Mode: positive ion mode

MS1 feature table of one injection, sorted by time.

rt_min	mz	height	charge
3.65	158.007	1.3e1	-
3.66	177.059	4.4e1	-
3.68	130.972	5.1e1	-
3.69	112.965	1.0e1	-
3.70	110.020	1.1e1	-
3.70	401.173	4.3e1	-
3.70	655.199	1.4e1	-
3.70	149.029	8.1e0	-
3.71	141.964	5.2e1	-
3.71	243.053	1.2e1	-
3.72	406.176	3.3e1	-
3.72	114.973	8.1e0	-
3.74	100.513	1.3e1	-
3.75	186.964	2.3e1	-
3.77	112.964	8.1e0	-
3.78	141.962	4.8e1	-
3.78	100.511	8.1e0	-
3.79	743.217	2.5e1	-
3.79	159.111	8.0e0	-
3.81	579.149	6.3e1	-
3.81	1162.322	5.5e1	-
3.81	607.615	3.5e1	-
3.81	608.628	2.9e1	-
3.81	338.557	2.7e1	-
3.81	1742.470	1.3e1	-
3.81	619.111	1.2e1	-
3.81	608.109	4.5e1	-
3.81	681.089	3.6e1	-
3.81	177.057	9.1e0	-
3.82	114.971	1.2e1	-
3.83	727.225	6.1e1	-
3.83	675.115	1.0e1	-
3.86	635.092	5.1e1	-
3.86	1214.226	3.9e1	-
3.86	318.043	3.1e1	-
3.86	609.118	2.5e1	-
3.86	581.788	1.3e1	-
3.86	169.974	8.8e0	-
3.86	1163.319	2.5e1	-
3.87	603.138	3.6e1	-
